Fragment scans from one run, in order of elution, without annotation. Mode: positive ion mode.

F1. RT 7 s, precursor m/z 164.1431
72.9374[3] 90.9474[3] 113.9636[13]
131.9740[4] 140.9718[22] 156.0715[3]
164.1431[100]

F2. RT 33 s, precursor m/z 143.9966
78.9971[6] 84.9596[100] 97.0075[18]
102.0128[5] 102.9701[18] 120.0234[58]
121.9661[8] 122.0190[65]

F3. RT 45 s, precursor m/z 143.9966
78.9974[5] 84.9596[100] 97.0074[18]
102.0132[4] 102.9699[11] 120.0233[45]
121.9658[7] 122.0190[58]

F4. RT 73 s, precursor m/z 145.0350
84.9597[17] 97.0076[9] 121.9658[11]
122.0191[100]

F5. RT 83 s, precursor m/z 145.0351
84.9597[16] 97.0074[9] 121.9661[10]
122.0191[100]

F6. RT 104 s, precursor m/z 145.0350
84.9597[16] 97.0074[8] 121.9659[11]
122.0190[100]

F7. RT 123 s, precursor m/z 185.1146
60.9076[4] 68.9821[5] 84.9596[60]
102.9702[8] 120.9648[8] 125.9870[5]
127.1352[4] 158.0217[4] 162.0067[5]
185.1144[100]

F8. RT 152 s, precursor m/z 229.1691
89.0074[5] 229.1693[100]

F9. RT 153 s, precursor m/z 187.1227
63.9275[2] 83.0858[3] 88.0215[18]
101.0827[2] 103.0518[2] 122.9642[18]
123.9639[4] 134.9452[2] 145.9800[3]
187.1223[100]

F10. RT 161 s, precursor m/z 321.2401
281.0513[15] 283.0291[18] 299.0607[100]
321.2389[20]

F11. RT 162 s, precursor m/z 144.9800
62.9294[20] 103.9554[12] 121.9660[100]
144.9820[4]

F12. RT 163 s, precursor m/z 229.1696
228.1745[25] 228.2320[3] 229.1696[100]

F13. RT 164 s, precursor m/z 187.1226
83.0855[1] 88.0214[10] 122.9642[4]
123.9640[1] 187.1223[100]

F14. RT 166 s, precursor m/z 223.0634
209.0111[16] 223.0635[100]

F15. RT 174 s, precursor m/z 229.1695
50.0276[2] 118.9486[2] 229.1696[100]

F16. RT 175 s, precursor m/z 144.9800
62.9294[19] 103.9555[11] 121.9660[100]
144.9819[5]

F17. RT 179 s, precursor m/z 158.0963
102.0912[16] 117.9594[13] 158.0963[100]

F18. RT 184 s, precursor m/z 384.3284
92.0525[22] 279.1415[5] 375.6540[6]
384.3292[100]

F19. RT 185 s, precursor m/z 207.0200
115.9639[100] 133.9747[27] 148.1118[6]
184.0018[13]

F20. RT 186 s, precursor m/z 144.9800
62.9294[19] 103.9555[12] 121.9660[100]

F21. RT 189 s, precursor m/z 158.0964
76.9329[3] 102.0912[5] 117.9592[11]
135.9700[4] 158.0963[100]

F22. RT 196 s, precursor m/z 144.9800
62.9294[20] 103.9554[12] 121.9660[100]
144.9815[4]

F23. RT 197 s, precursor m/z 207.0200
115.9639[100] 133.9745[25] 148.1122[9]

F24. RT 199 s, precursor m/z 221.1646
52.9294[5] 138.9591[11] 156.9696[38]
162.1276[42] 221.1650[100]

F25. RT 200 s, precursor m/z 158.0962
76.9333[5] 80.0797[3] 102.0911[6]
114.8977[3] 117.9596[18] 158.0965[100]

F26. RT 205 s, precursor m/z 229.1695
195.8982[3] 200.1310[4] 229.1697[100]

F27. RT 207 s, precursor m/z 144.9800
62.9294[17] 103.9553[12] 121.9660[100]

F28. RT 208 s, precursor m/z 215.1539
64.9667[3] 74.0966[4] 85.9835[3]
114.8551[3] 133.9281[6] 151.9396[26]
215.1538[100]

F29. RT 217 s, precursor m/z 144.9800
62.9294[17] 103.9554[13] 121.9659[100]

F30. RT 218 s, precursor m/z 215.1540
57.9317[2] 133.9298[12] 151.9405[20]
215.1541[100]

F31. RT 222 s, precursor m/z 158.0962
75.9494[4] 76.9332[4] 86.8719[3]
101.8500[3] 117.9594[12] 123.9050[3]
131.1338[3] 158.0961[100]

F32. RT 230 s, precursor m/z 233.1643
50.0415[7] 174.1275[13] 233.1650[100]

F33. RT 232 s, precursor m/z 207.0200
115.9638[100] 133.9743[28] 184.0006[14]

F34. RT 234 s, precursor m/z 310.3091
106.1116[5] 119.0116[6] 142.9549[9]
160.9649[10] 221.8653[6] 244.9818[5]
246.9765[49] 264.9874[24] 295.2782[5]
310.3084[100]

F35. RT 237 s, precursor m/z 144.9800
62.9293[20] 103.9552[13] 121.9659[100]
144.9819[6]

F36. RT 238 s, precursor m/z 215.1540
69.0564[3] 151.9401[7] 153.9404[4]
215.1538[100]

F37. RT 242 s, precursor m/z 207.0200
115.9638[100] 116.9723[7] 133.9745[23]
165.9907[7] 184.0022[8]

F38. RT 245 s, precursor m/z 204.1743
67.0701[2] 75.0913[2] 113.9635[13]
162.1276[3] 204.1744[100]

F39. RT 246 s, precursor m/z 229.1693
59.9231[2] 123.1085[2] 137.9686[2]
229.1693[100]

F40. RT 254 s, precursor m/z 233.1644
118.9499[8] 174.1277[12] 233.1644[100]

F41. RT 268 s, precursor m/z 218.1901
53.0289[3] 74.0539[4] 79.8799[4]
112.0943[4] 135.9264[5] 153.9371[10]
174.1278[7] 218.1902[100]

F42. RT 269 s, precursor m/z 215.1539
69.9614[3] 89.0953[3] 92.9040[3]
117.8729[3] 133.9297[4] 151.9403[6]
187.1223[3] 215.1540[100]

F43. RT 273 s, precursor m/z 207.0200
115.9639[100] 116.9720[5] 133.9745[22]
165.9910[7] 184.0012[9]

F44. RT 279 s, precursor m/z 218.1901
82.7279[3] 163.1202[4] 169.2427[5]
216.6641[4] 218.1900[100]

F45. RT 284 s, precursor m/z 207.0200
115.9639[100] 133.9743[25] 165.9906[9]
184.0013[12]

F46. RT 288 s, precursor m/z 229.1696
63.0203[2] 72.9378[3] 182.1946[3]
229.1696[100]

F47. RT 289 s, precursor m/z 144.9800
62.9294[19] 103.9555[12] 121.9660[100]
144.9825[5]

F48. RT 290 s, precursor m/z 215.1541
135.8810[3] 151.9407[4] 215.1539[100]

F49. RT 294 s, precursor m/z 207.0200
115.9639[100] 133.9745[28] 156.9905[6]
165.9908[8] 184.0014[12]

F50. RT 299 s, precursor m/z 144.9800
62.9294[17] 103.9555[13] 121.9660[100]
144.9821[5]

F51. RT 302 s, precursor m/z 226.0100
199.8415[100]

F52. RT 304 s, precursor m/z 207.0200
115.9638[100] 116.9720[6] 133.9743[27]
148.1118[6] 165.9910[10] 184.0014[10]

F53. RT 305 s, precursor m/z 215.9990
87.9768[100] 183.1733[19] 186.1589[24]
202.0235[24]

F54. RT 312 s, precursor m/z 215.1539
58.0382[2] 71.0719[3] 87.9771[7]
91.9115[7] 103.0618[3] 110.1229[3]
173.9882[7] 174.1541[3] 184.0914[3]
215.1536[100]

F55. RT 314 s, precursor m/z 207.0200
115.9639[100] 133.9743[26] 165.9913[8]
184.0011[11]

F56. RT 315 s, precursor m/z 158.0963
54.9220[2] 76.9328[2] 90.9765[14]
102.0911[11] 117.9593[6] 140.0536[2]
158.0964[100]

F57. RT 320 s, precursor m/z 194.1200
58.0654[11] 66.9718[5] 71.9221[5]
87.9772[7] 94.8649[5] 99.9360[6]
110.8855[6] 135.0435[47] 154.1852[5]
194.1170[100]

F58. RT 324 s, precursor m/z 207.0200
115.9639[100] 133.9745[25] 165.9905[6]
184.0015[11]

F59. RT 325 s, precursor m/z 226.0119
69.0702[19] 84.0477[19] 90.9766[100]
140.8904[19] 202.8283[20]

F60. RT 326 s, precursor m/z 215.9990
87.9769[100] 118.9742[11] 173.9881[25]

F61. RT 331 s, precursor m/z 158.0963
71.8995[2] 90.9764[35] 102.0915[3]
117.9597[4] 158.0961[100]

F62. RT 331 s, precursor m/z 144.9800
62.9294[19] 103.9554[14] 121.9660[100]

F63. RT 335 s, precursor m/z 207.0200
115.9639[100] 116.9717[4] 133.9743[28]
148.1113[9] 184.0007[11]

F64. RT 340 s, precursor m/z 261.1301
53.0747[4] 54.0715[4] 151.1755[5]
261.1301[100]

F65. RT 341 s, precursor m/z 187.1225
52.9136[1] 88.0215[2] 122.9641[8]
123.9639[2] 187.1222[100]

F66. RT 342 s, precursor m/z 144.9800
62.9294[18] 103.9554[12] 121.9659[100]

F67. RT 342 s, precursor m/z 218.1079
148.1120[3] 176.1441[3] 218.1079[100]

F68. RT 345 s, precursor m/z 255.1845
80.9177[3] 92.0772[3] 134.0971[4]
160.9509[3] 168.1059[3] 206.7542[4]
238.2181[3] 255.1853[100]

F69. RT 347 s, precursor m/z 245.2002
54.0340[5] 59.0448[3] 59.9767[3]
161.1055[4] 181.8821[4] 184.8879[4]
188.1436[14] 202.1596[5] 204.0740[9]
245.2004[100]

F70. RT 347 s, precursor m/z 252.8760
94.9516[6] 184.8887[100]

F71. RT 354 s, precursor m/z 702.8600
90.9765[46] 115.8783[4] 158.9640[58]
226.9512[100] 362.9238[6] 440.0023[4]

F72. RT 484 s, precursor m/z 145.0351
84.9597[16] 97.0076[8] 121.9661[10]
122.0191[100]

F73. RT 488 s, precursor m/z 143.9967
78.9972[6] 84.9597[100] 97.0075[16]
102.0128[6] 102.9701[16] 120.0235[53]
120.9809[4] 121.9661[6] 122.0191[59]

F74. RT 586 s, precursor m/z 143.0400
78.9972[6] 84.9597[58] 97.0075[22]
102.0127[10] 102.9701[7] 120.0234[100]

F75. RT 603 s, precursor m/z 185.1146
50.9360[6] 75.9118[6] 79.0491[5]
84.9596[87] 91.8939[7] 120.9647[12]
163.1159[12] 185.1147[100]

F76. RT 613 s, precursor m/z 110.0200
77.9988[14] 87.0040[100] 96.0091[9]

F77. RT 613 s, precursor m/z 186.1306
61.0107[51] 75.0263[17] 79.0210[49]
88.0216[15] 93.0365[71] 95.0158[33]
120.9652[14] 122.9642[52] 163.1145[100]
186.1277[62]

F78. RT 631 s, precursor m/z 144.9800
62.9293[21] 103.9554[12] 121.9659[100]

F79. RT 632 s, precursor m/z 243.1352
51.9362[4] 243.1348[100]

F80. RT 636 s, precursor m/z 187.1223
56.0464[1] 88.0214[14] 98.9571[1]
122.9640[6] 132.0783[1] 145.9805[2]
154.9535[2] 187.1224[100]

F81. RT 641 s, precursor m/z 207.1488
115.9639[100] 133.9741[28] 148.1114[15]
165.9910[10] 184.0016[13] 207.1492[57]

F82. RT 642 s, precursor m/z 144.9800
62.9293[20] 103.9553[12] 121.9659[100]

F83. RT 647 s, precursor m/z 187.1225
88.0214[5] 122.9642[4] 123.9642[1]
187.1223[100]

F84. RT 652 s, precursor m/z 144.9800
62.9294[19] 103.9554[13] 121.9660[100]
144.9819[4]

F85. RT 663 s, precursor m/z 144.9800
62.9294[21] 103.9554[14] 121.9660[100]
144.9821[5]

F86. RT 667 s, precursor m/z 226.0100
91.0543[100] 119.8648[38]

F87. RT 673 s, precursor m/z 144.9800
62.9294[19] 103.9553[14] 121.9659[100]
144.9818[5]

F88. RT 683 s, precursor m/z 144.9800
62.9294[23] 103.9554[14] 121.9659[100]
144.9818[5]

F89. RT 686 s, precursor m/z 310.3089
98.0184[5] 142.9544[11] 160.9660[7]
246.9762[51] 264.9875[11] 310.3070[100]

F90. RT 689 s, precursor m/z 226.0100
55.0527[88] 108.0627[100]

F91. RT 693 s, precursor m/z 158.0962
57.0702[4] 102.0913[13] 117.9594[9]
142.1697[3] 158.0962[100]

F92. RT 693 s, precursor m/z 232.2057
64.8817[5] 92.0361[5] 232.2058[100]

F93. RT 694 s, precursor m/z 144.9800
62.9294[18] 103.9555[16] 121.9660[100]

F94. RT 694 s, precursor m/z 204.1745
113.9635[12] 129.0055[3] 131.9743[3]
134.0962[2] 204.1745[100]

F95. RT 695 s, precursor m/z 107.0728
79.0540[16] 91.0541[16] 107.0727[100]

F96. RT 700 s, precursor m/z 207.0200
115.9639[100] 133.9744[34] 156.9907[4]
165.9910[11] 184.0017[13]

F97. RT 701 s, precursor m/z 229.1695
70.9740[2] 91.8795[3] 99.8620[3]
189.8432[3] 229.1698[100]

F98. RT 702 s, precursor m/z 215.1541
133.9296[18] 151.9398[14] 215.1539[100]

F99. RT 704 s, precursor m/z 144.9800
62.9294[18] 103.9554[13] 121.9660[100]
144.9820[5]

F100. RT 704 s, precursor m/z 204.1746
50.0733[2] 107.0177[2] 113.9635[14]
131.9742[3] 204.1745[100]

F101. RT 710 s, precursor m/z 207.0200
115.9640[100] 133.9745[28] 165.9910[8]
184.0011[9]

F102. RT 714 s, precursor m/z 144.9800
62.9293[20] 103.9553[15] 121.9660[100]

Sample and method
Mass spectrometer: Q Exactive
This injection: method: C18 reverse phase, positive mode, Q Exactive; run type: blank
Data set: CMI - SEED - Cecum Metabolomics
Accession: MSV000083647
